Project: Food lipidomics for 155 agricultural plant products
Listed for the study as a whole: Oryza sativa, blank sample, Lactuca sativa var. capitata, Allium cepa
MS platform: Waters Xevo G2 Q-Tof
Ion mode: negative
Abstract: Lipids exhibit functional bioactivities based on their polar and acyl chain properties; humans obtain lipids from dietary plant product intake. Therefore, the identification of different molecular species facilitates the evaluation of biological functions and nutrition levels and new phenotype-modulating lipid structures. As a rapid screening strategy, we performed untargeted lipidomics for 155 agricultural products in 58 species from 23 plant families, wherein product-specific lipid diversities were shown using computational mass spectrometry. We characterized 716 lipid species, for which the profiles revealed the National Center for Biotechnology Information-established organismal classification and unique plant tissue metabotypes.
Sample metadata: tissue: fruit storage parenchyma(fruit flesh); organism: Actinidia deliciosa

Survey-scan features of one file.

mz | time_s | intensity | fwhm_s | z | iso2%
700.513 | 303 | 3.1e2 | 2 | - | -
320.718 | 303 | 2.0e2 | 2 | - | -
191.055 | 303 | 2.0e2 | 2 | - | -
771.591 | 304 | 4.8e2 | 1 | - | -
900.672 | 304 | 2.6e2 | 3 | - | -
942.666 | 304 | 2.6e2 | 3 | - | -
959.642 | 304 | 1.4e2 | 2 | - | -
669.445 | 304 | 4.9e2 | 3 | - | -
121.041 | 304 | 1.9e2 | 2 | - | -
698.486 | 305 | 4.3e2 | 6 | - | -
142.883 | 305 | 3.6e2 | 4 | - | -
195.816 | 305 | 3.6e2 | 1 | - | -
991.647 | 305 | 1.2e2 | 3 | - | -
803.580 | 305 | 1.1e2 | 2 | - | -
956.681 | 305 | 3.6e2 | 4 | - | -
1052.682 | 305 | 2.8e2 | 3 | - | -
137.009 | 305 | 2.2e2 | 2 | - | -
868.656 | 305 | 3.0e2 | 2 | - | -
691.433 | 305 | 3.0e2 | 1 | - | -
121.037 | 305 | 1.5e2 | 2 | - | -
1010.490 | 305 | 1.2e2 | 2 | - | -
146.881 | 306 | 1.7e2 | 3 | - | -
1068.521 | 306 | 1.4e2 | 2 | - | -
940.691 | 306 | 4.4e2 | 2 | - | -
148.051 | 306 | 1.6e2 | 5 | - | -
831.597 | 306 | 3.5e2 | 2 | - | -
957.683 | 306 | 2.5e2 | 3 | - | -
324.716 | 306 | 1.5e2 | 3 | - | -
692.446 | 306 | 1.5e2 | 2 | - | -
192.020 | 307 | 4.1e2 | 1 | - | -
187.942 | 307 | 2.0e2 | 2 | - | -
130.039 | 307 | 1.6e2 | 2 | - | -
756.441 | 308 | 1.5e2 | 3 | - | -
600.541 | 308 | 2.3e2 | 2 | - | -
156.978 | 308 | 1.0e2 | 2 | - | -
830.591 | 308 | 5.0e2 | 7 | - | -
758.462 | 308 | 2.2e2 | 3 | - | -
611.580 | 308 | 2.1e2 | 2 | - | -
828.587 | 308 | 3.8e2 | 2 | - | -
826.562 | 308 | 2.7e2 | 2 | - | -
318.714 | 308 | 1.6e2 | 3 | - | -
672.472 | 309 | 4.9e2 | 2 | - | -
696.482 | 309 | 4.1e2 | 1 | - | -
822.595 | 309 | 3.0e2 | 2 | - | -
694.453 | 309 | 2.4e2 | 3 | - | -
137.009 | 309 | 1.4e2 | 2 | - | -
144.923 | 309 | 1.1e2 | 3 | - | -
674.483 | 309 | 2.3e2 | 2 | - | -
101.934 | 309 | 2.6e2 | 3 | - | -
828.568 | 309 | 2.3e2 | 2 | - | -
844.661 | 309 | 1.4e2 | 2 | - | -
627.552 | 310 | 4.4e2 | 4 | - | -
192.024 | 310 | 4.0e2 | 3 | - | -
110.043 | 310 | 2.1e2 | 2 | - | -
134.894 | 310 | 2.0e2 | 2 | - | -
159.981 | 310 | 1.6e2 | 4 | - | -
123.053 | 310 | 1.4e2 | 3 | - | -
299.200 | 310 | 3.3e2 | 1 | - | -
142.886 | 310 | 2.5e2 | 2 | - | -
698.499 | 310 | 3.3e2 | 3 | - | -
822.577 | 310 | 2.0e2 | 3 | - | -
673.483 | 311 | 4.0e2 | 9 | - | -
833.603 | 311 | 2.3e2 | 2 | - | -
858.631 | 311 | 3.0e2 | 2 | - | -
884.534 | 311 | 3.0e2 | 1 | - | -
182.837 | 311 | 1.5e2 | 2 | - | -
320.722 | 311 | 4.9e2 | 2 | - | -
219.849 | 311 | 3.5e2 | 1 | - | -
197.808 | 311 | 2.1e2 | 2 | - | -
846.631 | 312 | 3.8e2 | 5 | - | -
698.588 | 312 | 2.8e2 | 3 | - | -
715.585 | 312 | 4.6e2 | 2 | - | -
812.566 | 312 | 3.8e2 | 3 | - | -
137.013 | 312 | 1.9e2 | 3 | - | -
322.724 | 312 | 1.8e2 | 2 | - | -
805.581 | 312 | 1.4e2 | 2 | - | -
652.590 | 312 | 3.6e2 | 4 | - | -
183.947 | 312 | 3.2e2 | 1 | - | -
758.587 | 312 | 1.0e2 | 2 | - | -
672.473 | 313 | 3.3e2 | 2 | - | -
883.555 | 313 | 3.1e2 | 2 | - | -
699.605 | 313 | 2.4e2 | 4 | - | -
672.464 | 313 | 3.6e2 | 4 | - | -
109.038 | 313 | 3.5e2 | 2 | - | -
857.645 | 313 | 3.3e2 | 4 | - | -
716.589 | 313 | 2.8e2 | 2 | - | -
833.618 | 313 | 2.6e2 | 4 | - | -
971.648 | 313 | 1.8e2 | 3 | - | -
828.586 | 313 | 1.4e2 | 2 | - | -
700.505 | 313 | 3.2e2 | 2 | - | -
972.693 | 313 | 3.5e2 | 1 | - | -
826.560 | 313 | 2.4e2 | 2 | - | -
173.007 | 313 | 1.9e2 | 2 | - | -
832.614 | 314 | 5.0e2 | 2 | - | -
133.042 | 314 | 1.3e2 | 2 | - | -
115.004 | 314 | 2.3e2 | 2 | - | -
142.884 | 314 | 2.3e2 | 4 | - | -
107.024 | 314 | 4.4e2 | 2 | - | -
116.027 | 314 | 9.7e1 | 2 | - | -
183.946 | 315 | 1.8e2 | 2 | - | -
974.665 | 315 | 1.1e2 | 4 | - | -
945.682 | 315 | 9.9e1 | 2 | - | -
927.705 | 315 | 4.8e2 | 5 | - | -
920.691 | 315 | 2.1e2 | 2 | - | -
1024.571 | 315 | 1.6e2 | 2 | - | -
910.678 | 315 | 1.4e2 | 4 | - | -
144.880 | 315 | 3.4e2 | 3 | - | -
192.025 | 315 | 3.1e2 | 2 | - | -
986.553 | 315 | 1.4e2 | 4 | - | -
669.439 | 316 | 3.6e2 | 2 | - | -
1000.669 | 316 | 2.4e2 | 4 | - | -
1034.702 | 316 | 4.3e2 | 5 | - | -
908.680 | 316 | 2.2e2 | 3 | - | -
115.006 | 316 | 1.9e2 | 3 | - | -
959.700 | 316 | 1.5e2 | 4 | - | -
1035.728 | 316 | 1.5e2 | 2 | - | -
868.682 | 317 | 4.7e2 | 3 | - | -
902.691 | 317 | 2.7e2 | 5 | 1 | -
320.718 | 317 | 2.7e2 | 3 | - | -
830.603 | 317 | 2.3e2 | 2 | - | -
1023.532 | 317 | 2.0e2 | 3 | - | -
1028.662 | 317 | 2.0e2 | 2 | - | -
931.686 | 317 | 4.7e2 | 3 | 1 | -
973.662 | 317 | 3.1e2 | 2 | - | -
1020.532 | 317 | 2.9e2 | 3 | - | -
698.476 | 317 | 2.8e2 | 4 | - | -
1024.508 | 317 | 1.9e2 | 5 | - | -
918.685 | 317 | 1.5e2 | 4 | - | -
929.691 | 317 | 1.4e2 | 4 | - | -
1543.169 | 317 | 1.3e2 | 4 | - | -
1025.540 | 317 | 1.1e2 | 3 | - | -
785.587 | 317 | 9.5e1 | 2 | - | -
931.705 | 318 | 4.2e2 | 4 | - | -
882.653 | 318 | 3.2e2 | 2 | - | -
101.934 | 318 | 2.7e2 | 4 | - | -
696.465 | 318 | 2.7e2 | 2 | - | -
1087.641 | 318 | 2.3e2 | 4 | - | -
797.590 | 318 | 1.4e2 | 2 | - | -
1022.534 | 318 | 4.0e2 | 6 | - | -
904.673 | 318 | 3.2e2 | 3 | - | -
927.690 | 318 | 3.0e2 | 2 | - | -
195.812 | 318 | 1.6e2 | 3 | - | -
952.698 | 319 | 2.6e2 | 4 | - | -
134.894 | 319 | 2.4e2 | 3 | - | -
830.585 | 319 | 1.5e2 | 2 | - | -
127.054 | 319 | 1.2e2 | 3 | - | -
144.879 | 320 | 2.9e2 | 4 | - | -
698.510 | 320 | 2.4e2 | 2 | - | -
829.579 | 320 | 1.5e2 | 5 | - | -
697.474 | 320 | 3.3e2 | 2 | - | -
192.022 | 320 | 2.9e2 | 3 | - | -
227.938 | 320 | 1.4e2 | 3 | - | -
773.596 | 321 | 1.9e2 | 2 | - | -
136.890 | 321 | 1.6e2 | 3 | - | -
200.860 | 321 | 1.5e2 | 2 | - | -
110.041 | 321 | 1.2e2 | 3 | - | -
828.573 | 321 | 1.1e2 | 2 | - | -
137.011 | 321 | 2.2e2 | 2 | - | -
159.975 | 321 | 1.6e2 | 3 | - | -
107.024 | 321 | 1.3e2 | 4 | - | -
162.893 | 321 | 1.4e2 | 3 | - | -
726.623 | 321 | 9.6e1 | 2 | - | -
879.633 | 322 | 4.6e2 | 2 | - | -
700.502 | 322 | 2.8e2 | 1 | 1 | -
672.466 | 322 | 2.4e2 | 3 | - | -
322.715 | 322 | 3.8e2 | 4 | - | -
112.986 | 322 | 1.6e2 | 2 | - | -
669.448 | 322 | 3.3e2 | 2 | - | -
134.896 | 322 | 1.7e2 | 6 | - | -
187.941 | 322 | 1.5e2 | 3 | - | -
772.592 | 323 | 5.2e2 | 2 | - | -
142.883 | 323 | 3.5e2 | 1 | - | -
696.477 | 323 | 3.2e2 | 3 | - | -
146.966 | 323 | 1.6e2 | 2 | - | -
299.201 | 323 | 4.3e2 | 3 | - | -
324.715 | 323 | 2.8e2 | 3 | - | -
611.513 | 323 | 2.4e2 | 2 | - | -
673.489 | 323 | 4.2e2 | 1 | - | -
1054.688 | 323 | 1.0e2 | 3 | - | -
566.514 | 324 | 3.5e2 | 3 | - | -
121.040 | 324 | 2.1e2 | 3 | - | -
200.857 | 324 | 1.8e2 | 3 | - | -
872.687 | 324 | 3.2e2 | 4 | - | -
129.019 | 324 | 1.4e2 | 2 | - | -
173.012 | 324 | 2.9e2 | 4 | - | -
986.660 | 324 | 1.9e2 | 2 | - | -
101.932 | 325 | 2.5e2 | 3 | - | -
144.924 | 325 | 1.1e2 | 1 | - | -
107.026 | 325 | 1.3e2 | 2 | - | -
699.492 | 325 | 3.6e2 | 3 | - | -
828.582 | 325 | 2.2e2 | 2 | - | -
120.057 | 325 | 1.2e2 | 2 | - | -
698.487 | 326 | 2.6e2 | 2 | - | -
696.462 | 326 | 4.3e2 | 5 | - | -
142.882 | 326 | 2.6e2 | 4 | - | -
138.019 | 326 | 2.0e2 | 2 | - | -
827.597 | 326 | 1.6e2 | 2 | - | -
160.973 | 326 | 1.1e2 | 2 | - | -
861.634 | 326 | 4.4e2 | 2 | - | -
673.496 | 326 | 3.3e2 | 2 | - | -
